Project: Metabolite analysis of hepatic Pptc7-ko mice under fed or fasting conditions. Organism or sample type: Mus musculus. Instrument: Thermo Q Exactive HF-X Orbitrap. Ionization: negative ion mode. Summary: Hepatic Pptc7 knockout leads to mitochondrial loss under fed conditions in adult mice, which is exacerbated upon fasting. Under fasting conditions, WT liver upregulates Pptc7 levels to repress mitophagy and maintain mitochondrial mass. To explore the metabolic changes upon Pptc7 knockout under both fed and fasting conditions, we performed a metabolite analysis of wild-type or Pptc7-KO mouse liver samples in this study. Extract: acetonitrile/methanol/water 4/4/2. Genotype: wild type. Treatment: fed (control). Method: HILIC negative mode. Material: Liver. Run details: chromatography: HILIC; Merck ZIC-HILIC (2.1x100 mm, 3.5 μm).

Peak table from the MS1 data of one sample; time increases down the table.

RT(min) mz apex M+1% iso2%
11.26 369.021 1.2e6 - -
11.26 364.508 8.8e5 - -
11.26 342.966 7.8e5 - -
11.27 261.001 1.6e6 - -
11.27 652.046 1.3e6 - -
11.27 234.001 7.4e5 - -
11.28 332.111 4.1e6 11 -
11.28 519.053 3.8e6 - -
11.28 504.125 1.7e6 - -
11.28 111.008 1.4e6 - -
11.28 495.042 1.2e6 - -
11.28 610.113 8.7e5 - -
11.28 363.033 6.0e5 - -
11.28 620.976 6.0e5 - -
11.29 96.969 5.6e6 - -
11.29 253.009 4.2e6 - -
11.29 462.954 3.0e6 19 -
11.29 480.964 2.7e6 - -
11.29 305.028 2.6e6 9 -
11.29 365.001 2.5e6 - -
11.29 420.997 2.3e6 - -
11.29 271.931 2.1e6 17 -
11.29 290.940 1.8e6 - -
11.29 268.974 1.7e6 - -
11.29 538.979 1.6e6 - -
11.29 504.909 1.4e6 - -
11.29 250.972 1.1e6 - -
11.29 408.921 1.1e6 - -
11.29 515.034 7.7e5 - -
11.29 352.957 7.3e5 - -
11.29 486.899 6.9e5 - -
11.30 250.988 3.9e6 - -
11.30 152.995 1.8e6 - -
11.30 341.004 1.4e6 - -
11.30 400.971 1.3e6 - -
11.30 540.930 1.3e6 - -
11.30 522.920 9.3e5 - -
11.30 452.090 6.8e5 - -
11.31 246.968 3.8e6 - -
11.31 744.084 3.7e6 27 -
11.31 213.961 2.1e6 - -
11.31 334.947 1.7e6 - -
11.31 274.980 1.6e6 - -
11.31 152.001 1.4e6 - -
11.31 308.950 7.7e5 - -
11.31 430.934 7.6e5 - -
11.31 424.971 7.0e5 - -
11.31 472.062 6.9e5 - -
11.32 404.938 3.9e6 18 9
11.32 422.949 3.9e6 23 13
11.32 327.960 3.4e6 - -
11.32 378.026 2.9e6 13 -
11.32 401.025 2.5e6 25 -
11.32 328.956 2.3e6 - -
11.32 386.062 2.2e6 - -
11.32 410.527 1.9e6 36 -
11.32 382.529 1.9e6 - -
11.32 386.928 1.6e6 18 -
11.32 401.521 1.6e6 39 -
11.32 500.926 1.6e6 24 19
11.32 174.946 1.3e6 - -
11.32 460.992 1.2e6 - -
11.32 458.521 1.0e6 - -
11.32 488.504 9.8e5 - -
11.32 248.729 9.7e5 - -
11.32 301.052 8.5e5 - -
11.32 766.066 8.3e5 28 -
11.32 482.915 8.1e5 - -
11.32 410.008 7.0e5 - -
11.32 294.993 6.3e5 - -
11.32 449.515 6.1e5 - -
11.32 347.058 5.9e5 - -
11.33 102.055 2.5e6 - -
11.33 694.221 9.1e5 - -
11.33 328.938 8.4e5 - -
11.33 456.003 5.9e5 - -
11.34 273.038 4.1e6 8 -
11.34 211.001 3.4e6 - -
11.34 111.008 2.3e6 - -
11.34 406.001 2.3e6 - -
11.34 288.978 1.5e6 - -
11.34 132.914 1.4e6 - -
11.34 351.015 1.2e6 - -
11.34 133.111 9.8e5 - -
11.34 464.097 9.4e5 - -
11.34 480.972 9.2e5 - -
11.34 324.945 7.7e5 - -
11.34 262.953 7.6e5 - -
11.34 213.845 7.4e5 - -
11.34 273.883 7.0e5 - -
11.34 138.979 6.3e5 - -
11.34 314.965 6.0e5 - -
11.35 384.966 5.7e6 14 -
11.35 116.927 5.3e6 - -
11.35 402.995 3.7e6 9 -
11.35 501.131 2.8e6 22 -
11.35 462.944 1.2e6 - -
11.35 444.067 1.1e6 - -
11.35 402.977 9.9e5 - -
11.35 130.956 9.8e5 - -
11.35 140.011 9.2e5 - -
11.35 480.954 8.6e5 - -
11.35 217.082 7.7e5 - -
11.35 311.015 6.7e5 - -
11.35 395.999 6.6e5 - -
11.35 132.986 6.1e5 - -
11.36 336.898 2.9e6 29 14
11.36 388.014 2.7e6 11 -
11.36 465.991 2.4e6 19 14
11.36 296.051 9.0e5 - -
11.36 256.919 7.7e5 - -
11.37 543.968 7.0e5 27 -
11.38 209.934 9.5e5 - -
11.38 168.077 6.8e5 - -
11.38 334.896 5.8e5 - -
11.39 268.095 5.4e6 11 -
11.39 91.029 1.1e6 - -
11.39 304.061 1.1e6 - -
11.39 155.124 6.4e5 - -
11.39 307.114 6.2e5 - -
11.40 326.074 1.7e6 28 -
11.40 157.005 1.2e6 - -
11.40 653.155 1.2e6 23 -
11.40 76.969 7.2e5 - -
11.42 662.157 2.0e6 22 -
11.42 330.575 1.5e6 32 -
11.42 116.024 1.3e6 - -
11.43 332.171 1.3e6 19 -
11.43 189.076 9.9e5 - -
11.43 167.032 6.4e5 - -
11.44 220.064 4.5e6 10 4
11.44 236.953 2.2e6 - -
11.44 462.110 1.1e6 18 -
11.44 83.049 7.3e5 - -
11.44 254.015 6.7e5 - -
11.45 505.988 2.4e6 - -
11.45 103.039 1.4e6 - -
11.45 101.060 1.2e6 - -
11.45 252.491 6.2e5 - -
11.45 295.920 8.7e5 - -
11.46 88.039 2.2e6 - -
11.46 174.961 8.6e5 - -
11.47 312.898 1.7e6 - -
11.47 247.057 1.3e6 12 -
11.47 527.969 5.8e5 - -
11.48 174.954 4.5e6 - -
11.48 467.035 2.2e6 12 -
11.48 288.909 1.4e6 - -
11.48 95.979 7.7e5 - -
11.48 243.027 6.9e5 - -
11.49 391.908 5.5e6 19 13
11.49 233.924 4.8e6 - -
11.49 210.931 3.7e6 - -
11.49 156.998 3.5e6 - -
11.49 286.912 3.3e6 - -
11.49 314.930 2.9e6 - -
11.49 311.901 2.8e6 - -
11.49 293.891 2.0e6 - -
11.49 315.927 1.9e6 - -
11.49 237.950 1.7e6 - -
11.49 508.812 1.7e6 - -
11.49 294.888 1.5e6 - -
11.49 154.876 1.2e6 - -
11.49 155.946 1.1e6 - -
11.49 412.825 1.0e6 - -
11.49 431.835 8.7e5 - -
11.49 293.945 7.8e5 - -
11.49 474.842 7.8e5 - -
11.49 550.769 7.7e5 42 34
11.49 364.889 7.5e5 - -
11.49 172.810 7.3e5 - -
11.49 448.846 7.0e5 - -
11.49 352.857 6.7e5 - -
11.49 432.832 6.3e5 30 -
11.50 254.961 8.1e5 - -
11.51 136.990 1.7e6 - -
11.51 469.885 1.2e6 27 23
11.51 252.987 7.7e5 - -
11.51 373.897 7.0e5 - -
11.51 263.476 6.6e5 - -
11.51 325.601 6.5e5 - -
11.52 430.835 2.6e6 - -
11.52 372.865 1.5e6 21 -
11.53 307.114 6.8e5 - -
11.53 234.928 5.9e5 - -
11.54 396.865 1.0e6 - -
11.55 272.883 3.3e6 - -
11.55 234.921 3.1e6 - -
11.55 261.073 2.2e6 - -
11.55 103.039 1.4e6 - -
11.55 275.088 1.1e6 - -
11.55 135.017 8.2e5 - -
11.55 274.880 7.9e5 - -
11.55 273.883 6.5e5 - -
11.56 88.987 5.7e6 - -
11.56 195.050 3.8e6 - -
11.56 195.905 3.3e6 - -
11.56 248.983 3.2e6 - -
11.56 400.021 2.9e6 - -
11.56 290.099 2.4e6 - -
11.56 444.987 2.4e6 - -
11.56 365.983 1.9e6 - -
11.56 326.961 1.8e6 - -
11.56 378.026 1.7e6 - -
11.56 236.987 1.4e6 - -
11.56 147.029 1.4e6 - -
11.56 585.065 1.4e6 - -
11.56 318.511 1.4e6 22 -
11.56 557.065 1.3e6 22 -
11.56 461.974 1.3e6 - -
11.56 205.035 1.1e6 - -
11.56 337.000 1.1e6 - -
11.56 192.911 1.1e6 - -
11.56 330.989 9.9e5 - -
11.56 129.018 9.5e5 - -
11.56 196.902 9.1e5 - -
11.56 604.057 9.1e5 - -
11.56 652.211 8.4e5 - -
11.56 205.071 8.3e5 - -
11.56 212.962 8.3e5 - -
11.56 348.166 7.9e5 - -
11.56 329.064 7.3e5 - -
11.56 477.999 7.1e5 - -
11.56 310.956 6.4e5 - -
11.56 424.033 6.3e5 - -
11.56 595.982 6.3e5 - -
11.56 290.967 6.0e5 - -
11.57 154.974 5.0e6 - -
11.57 298.033 4.9e6 - -
11.57 547.057 4.1e6 49 -
11.57 322.929 3.6e6 16 -
11.57 156.935 3.6e6 - -
11.57 518.005 3.6e6 21 -
11.57 384.032 3.6e6 11 -
11.57 226.941 3.5e6 - -
11.57 232.952 2.9e6 - -
11.57 565.068 2.3e6 50 -
11.57 184.985 2.2e6 - -
11.57 198.958 2.2e6 - -
11.57 422.017 2.0e6 - -
11.57 232.010 2.0e6 - -
11.57 148.964 1.7e6 - -
11.57 556.062 1.5e6 43 -
11.57 574.072 1.4e6 68 -
11.57 192.017 1.4e6 - -
11.57 382.379 1.1e6 - -
11.57 358.000 1.1e6 - -
11.57 120.037 1.0e6 - -
11.57 261.038 7.5e5 - -
11.57 334.125 7.4e5 - -
11.57 613.061 6.9e5 - -
11.57 539.951 6.9e5 - -
11.57 319.043 6.4e5 - -
11.57 440.555 5.9e5 - -
11.58 96.985 7.6e5 - -
11.59 112.051 2.4e6 - -
11.59 579.961 1.9e6 26 -
11.59 308.005 1.5e6 - -
11.59 367.971 1.3e6 - -
11.59 725.109 1.2e6 - -
11.59 324.918 1.1e6 - -
11.59 384.885 8.8e5 - -
11.59 274.129 8.6e5 - -
11.59 420.021 7.8e5 - -
11.59 402.995 7.2e5 - -
11.59 356.387 7.0e5 55 -
11.59 329.987 6.3e5 - -
11.59 362.490 6.1e5 - -
11.60 460.028 4.6e6 13 -
11.60 519.994 2.6e6 18 -
11.60 482.009 2.0e6 - -
11.60 361.605 9.7e5 - -
11.61 273.002 4.4e6 8 -
11.61 292.923 3.3e6 - -
11.61 334.880 3.0e6 - -
11.61 198.917 1.4e6 - -
11.61 514.779 9.9e5 - -
11.61 336.887 6.5e5 - -
11.62 112.051 2.6e6 - -
11.62 314.904 1.9e6 - -
11.62 336.016 1.7e6 - -
11.62 255.912 1.2e6 - -
11.62 158.924 1.2e6 - -
11.62 454.812 1.1e6 - -
11.62 257.114 8.6e5 - -
11.62 276.895 8.0e5 - -
11.62 373.101 7.5e5 - -
11.62 436.802 6.6e5 - -
11.64 117.018 4.9e6 - -
11.64 394.845 2.0e6 - -
11.64 410.866 1.1e6 - -
11.64 530.801 7.2e5 - -
11.65 236.902 5.3e6 - -
11.65 296.869 4.1e6 - -
11.65 315.879 2.3e6 20 -
11.65 512.790 1.7e6 24 -
11.65 452.824 1.7e6 29 -
11.65 197.894 8.5e5 19 -
11.65 361.757 8.1e5 - -
11.65 303.131 6.8e5 - -
11.66 166.017 2.3e6 - -
11.66 165.040 1.8e6 - -
11.66 256.910 9.0e5 - -
11.67 392.856 4.3e6 14 -
11.67 319.091 3.0e6 7 -
11.67 352.849 2.0e6 18 15
11.67 152.001 1.9e6 - -
11.67 332.889 1.6e6 - -
11.67 452.049 1.4e6 - -
11.67 299.101 1.2e6 - -
11.67 272.924 1.2e6 - -
11.67 91.029 1.2e6 - -
11.67 398.119 1.0e6 - -
11.67 304.140 7.9e5 - -
11.67 345.057 7.4e5 - -
11.67 494.780 7.3e5 29 -
11.67 611.174 7.2e5 - -
11.67 152.995 7.2e5 - -
11.67 436.076 6.8e5 - -
11.67 573.219 6.6e5 - -
11.67 474.031 6.6e5 - -
11.67 257.078 6.5e5 - -
11.67 356.835 6.4e5 - -
11.67 301.067 6.1e5 - -
11.67 168.042 6.1e5 - -
11.68 274.872 5.3e6 - -
11.68 510.027 2.4e6 17 -
11.68 88.039 1.9e6 - -
11.68 316.876 1.5e6 - -
11.68 174.988 1.1e6 - -
11.68 275.872 1.1e6 - -
11.69 781.254 1.7e6 31 -
11.69 390.123 1.5e6 37 -
11.69 470.834 1.3e6 - -
11.69 261.109 1.1e6 - -
11.69 372.013 1.1e6 - -
11.70 652.104 8.9e5 - -
11.71 426.889 5.3e6 18 11
11.71 236.910 3.9e6 - -
11.71 135.029 2.1e6 - -
11.71 111.008 2.0e6 - -
11.71 248.983 1.6e6 - -
11.71 209.030 1.5e6 - -
11.71 486.671 1.2e6 - -
11.71 338.887 8.3e5 - -
11.71 356.898 7.6e5 - -
11.71 326.961 6.8e5 - -
11.71 236.987 6.7e5 - -
11.71 436.812 6.3e5 - -
11.72 313.890 5.3e6 - -
11.72 252.664 9.4e5 41 -
11.72 203.067 7.1e5 - -
11.72 140.908 6.6e5 - -
11.72 275.017 6.6e5 - -
11.72 234.680 6.6e5 - -
11.72 416.865 5.9e5 - -
11.73 189.051 4.4e6 - -
11.73 88.987 3.5e6 - -
11.73 486.856 2.3e6 29 21
11.73 314.888 2.0e6 - -
11.73 504.867 1.7e6 32 20
11.73 468.845 1.5e6 26 -
11.73 450.835 1.0e6 46 -
11.73 295.879 9.4e5 - -
11.73 127.000 6.0e5 - -
11.74 270.935 2.6e6 - -
11.74 195.905 2.6e6 - -
11.74 337.000 1.8e6 - -
11.74 336.898 1.5e6 23 -
11.74 432.824 1.1e6 29 -
11.74 91.029 1.0e6 - -
11.74 192.911 9.9e5 - -
11.74 196.903 9.1e5 - -
11.74 410.876 8.2e5 - -
11.74 270.518 6.6e5 - -
11.74 564.833 5.9e5 - -
11.75 522.033 3.9e6 19 -
11.75 272.883 2.9e6 - -
11.75 347.495 2.6e6 24 -
11.75 309.008 2.6e6 31 -
11.75 116.928 2.0e6 - -
11.75 338.490 1.4e6 33 -
11.75 311.901 1.3e6 - -
11.75 442.017 1.1e6 - -
11.75 208.534 9.4e5 - -
11.75 600.011 8.7e5 - -
11.75 356.501 8.1e5 56 -
11.75 229.083 7.8e5 - -
11.75 414.977 6.9e5 - -
11.75 130.956 6.9e5 - -
11.75 317.512 6.7e5 - -
11.75 386.484 6.3e5 - -
11.75 334.873 6.0e5 - -
11.76 115.003 3.2e6 - -
11.76 142.050 1.8e6 - -
11.76 484.048 1.4e6 20 -
11.76 293.891 1.3e6 - -
11.76 294.888 6.5e5 - -
11.77 370.868 3.9e6 25 7
11.77 208.934 3.4e6 - -
